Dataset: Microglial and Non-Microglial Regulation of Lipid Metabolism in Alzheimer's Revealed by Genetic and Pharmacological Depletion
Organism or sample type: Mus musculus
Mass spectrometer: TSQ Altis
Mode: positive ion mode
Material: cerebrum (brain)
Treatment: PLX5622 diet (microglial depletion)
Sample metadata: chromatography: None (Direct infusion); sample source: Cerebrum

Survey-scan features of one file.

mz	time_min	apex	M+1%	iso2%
990.8	0.07	2.5e5	-	-
600.8	0.07	1.5e5	-	-
611.8	0.08	2.0e5	-	-
866.0	0.08	1.9e5	-	-
666.2	0.08	1.9e5	-	-
606.0	0.09	1.5e5	-	-
959.7	0.11	3.0e5	55	-
956.9	0.11	2.5e5	-	-
646.9	0.11	2.3e5	-	-
904.7	0.11	2.0e5	-	-
939.3	0.13	4.5e5	79	-
857.8	0.13	2.7e5	-	-
991.6	0.13	2.1e5	-	-
988.1	0.13	1.2e5	-	-
906.4	0.15	2.3e5	-	-
714.1	0.15	2.2e5	-	-
663.9	0.15	1.7e5	-	-
608.4	0.15	1.3e5	-	-
747.9	0.16	4.2e5	-	-
847.0	0.16	2.3e5	-	-
998.9	0.16	2.1e5	-	-
932.3	0.16	2.0e5	-	-
953.1	0.16	1.7e5	-	-
732.8	0.17	3.6e5	-	-
617.2	0.17	3.0e5	-	-
950.4	0.17	2.2e5	-	-
659.9	0.17	1.9e5	-	-
888.4	0.17	1.9e5	-	-
640.2	0.17	1.8e5	-	-
935.8	0.17	1.5e5	-	-
728.1	0.19	2.9e5	74	-
957.3	0.19	2.8e5	-	-
716.9	0.19	2.4e5	-	-
877.3	0.19	2.2e5	-	-
703.1	0.19	2.1e5	-	-
604.8	0.19	1.9e5	-	-
636.6	0.19	1.3e5	-	-
613.6	0.20	2.7e5	-	-
601.2	0.20	2.4e5	-	-
602.0	0.20	2.1e5	-	-
685.3	0.20	1.9e5	-	-
892.3	0.21	2.3e5	-	-
972.8	0.21	2.2e5	-	-
878.3	0.23	2.7e5	-	-
970.2	0.23	2.3e5	-	-
939.6	0.23	2.2e5	-	-
959.2	0.23	2.1e5	-	-
944.4	0.23	1.8e5	-	-
644.7	0.23	1.4e5	-	-
994.1	0.24	2.7e5	-	-
896.8	0.24	2.5e5	-	-
873.1	0.24	2.2e5	-	-
989.8	0.24	2.1e5	-	-
609.7	0.24	1.7e5	-	-
612.2	0.24	1.4e5	-	-
663.0	0.25	1.7e5	-	-
670.9	0.25	1.7e5	-	-
615.1	0.25	1.7e5	-	-
745.3	0.27	3.2e5	-	-
891.3	0.27	2.3e5	-	-
986.7	0.27	2.1e5	-	-
960.1	0.27	2.0e5	-	-
748.9	0.28	8.5e5	-	-
721.7	0.28	3.2e5	-	-
866.8	0.28	2.6e5	-	-
882.4	0.28	2.6e5	-	-
880.1	0.28	2.0e5	-	-
618.0	0.28	1.4e5	-	-
717.5	0.29	3.4e5	-	-
865.2	0.29	2.6e5	-	-
867.4	0.29	2.5e5	-	-
909.6	0.29	2.4e5	-	-
965.1	0.29	1.9e5	-	-
618.8	0.29	1.7e5	-	-
624.8	0.29	1.6e5	-	-
943.8	0.31	3.9e5	-	-
637.1	0.31	2.8e5	53	-
946.2	0.31	2.0e5	-	-
913.2	0.31	1.5e5	-	-
902.1	0.31	1.0e5	-	-
995.8	0.32	3.2e5	-	-
939.9	0.32	3.1e5	85	-
904.0	0.32	2.4e5	-	-
905.9	0.32	2.0e5	-	-
953.1	0.32	1.8e5	-	-
924.5	0.33	2.7e5	-	-
981.2	0.33	2.5e5	-	-
874.0	0.33	2.2e5	-	-
641.6	0.33	2.0e5	65	-
992.9	0.33	2.0e5	-	-
613.6	0.33	1.8e5	-	-
627.0	0.33	1.7e5	-	-
666.5	0.33	1.5e5	-	-
633.1	0.33	1.5e5	-	-
610.6	0.33	1.4e5	-	-
627.9	0.33	1.4e5	-	-
710.6	0.35	1.3e6	-	-
966.3	0.35	1.9e5	-	-
956.9	0.35	1.9e5	-	-
892.7	0.36	2.5e5	89	-
